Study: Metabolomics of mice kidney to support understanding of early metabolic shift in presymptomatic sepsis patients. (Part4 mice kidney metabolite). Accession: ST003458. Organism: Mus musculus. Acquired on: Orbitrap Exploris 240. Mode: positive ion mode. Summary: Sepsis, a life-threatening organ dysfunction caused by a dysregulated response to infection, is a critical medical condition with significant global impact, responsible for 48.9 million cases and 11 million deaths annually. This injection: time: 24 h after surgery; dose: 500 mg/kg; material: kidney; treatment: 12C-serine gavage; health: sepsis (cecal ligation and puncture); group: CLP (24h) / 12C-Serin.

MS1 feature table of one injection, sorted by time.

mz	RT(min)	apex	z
696.437	6.92	5.0e5	-
407.229	6.92	3.7e5	-
234.134	6.92	3.2e5	-
878.984	6.92	3.0e5	-
472.256	6.92	2.9e5	-
185.165	6.92	2.8e5	-
198.113	6.92	2.5e5	-
653.372	6.92	2.2e5	-
784.753	6.93	1.3e6	3
650.349	6.93	1.1e6	1
628.367	6.93	1.1e6	-
717.151	6.93	6.6e5	2
716.901	6.93	5.6e5	2
636.312	6.93	5.3e5	-
72.081	6.93	4.6e5	-
283.142	6.93	4.2e5	-
753.909	6.93	3.7e5	2
213.160	6.93	3.5e5	-
578.376	6.93	3.2e5	-
836.760	6.93	3.0e5	-
583.321	6.93	2.6e5	-
374.229	6.93	2.3e5	-
572.331	6.94	7.8e5	-
537.293	6.94	7.0e5	-
340.163	6.94	6.5e5	-
342.239	6.94	6.0e5	-
684.890	6.94	5.5e5	2
685.138	6.94	5.3e5	-
439.253	6.94	3.7e5	-
934.513	6.94	3.6e5	-
360.213	6.94	3.6e5	-
934.256	6.94	3.5e5	2
754.159	6.94	3.0e5	-
690.383	6.94	2.3e5	-
276.181	6.95	1.0e6	-
435.260	6.95	8.7e5	1
225.110	6.95	8.6e5	-
747.808	6.95	7.5e5	-
343.165	6.95	7.5e5	-
747.607	6.95	6.0e5	-
379.249	6.95	5.8e5	-
767.176	6.95	5.3e5	-
294.179	6.95	4.8e5	-
613.742	6.95	4.8e5	-
748.009	6.95	4.6e5	-
227.175	6.95	4.5e5	-
766.925	6.95	4.4e5	2
740.412	6.95	4.2e5	3
613.943	6.95	3.9e5	-
498.804	6.95	3.7e5	2
809.465	6.95	3.4e5	-
734.659	6.95	3.2e5	2
766.675	6.95	3.0e5	-
734.911	6.96	5.0e5	2
394.234	6.96	4.2e5	-
702.645	6.96	3.6e5	-
546.837	6.96	3.3e5	-
416.216	6.96	3.0e5	-
453.344	6.96	3.0e5	-
702.401	6.96	2.9e5	2
115.075	6.96	2.6e5	-
663.355	6.96	2.2e5	-
301.152	6.97	1.5e6	1
391.177	6.97	7.5e5	-
451.255	6.97	6.5e5	-
180.102	6.97	6.5e5	-
473.238	6.97	5.4e5	-
729.115	6.97	5.1e5	-
380.218	6.97	4.4e5	-
933.465	6.97	3.7e5	-
729.449	6.97	3.1e5	-
933.583	6.97	2.9e5	-
500.262	6.97	2.3e5	-
459.222	6.98	1.1e6	-
437.240	6.98	9.2e5	-
401.262	6.98	6.2e5	-
437.274	6.98	5.6e5	-
719.426	6.98	5.4e5	2
933.407	6.98	4.7e5	-
933.524	6.98	4.3e5	-
408.250	6.98	3.9e5	-
933.289	6.98	3.8e5	-
346.234	6.98	3.6e5	-
933.228	6.98	3.4e5	-
436.210	6.98	3.4e5	-
536.840	6.98	3.2e5	-
589.983	6.98	2.9e5	3
366.203	6.98	2.8e5	-
636.873	6.98	2.3e5	-
826.687	6.99	1.0e6	3
763.673	6.99	5.0e5	-
610.939	6.99	3.8e5	-
611.139	6.99	3.6e5	-
141.091	6.99	3.5e5	-
113.096	6.99	3.1e5	-
763.925	6.99	2.8e5	-
763.784	6.99	2.5e5	-
780.032	6.99	2.5e5	-
831.510	6.99	2.4e5	-
506.297	6.99	1.9e5	-
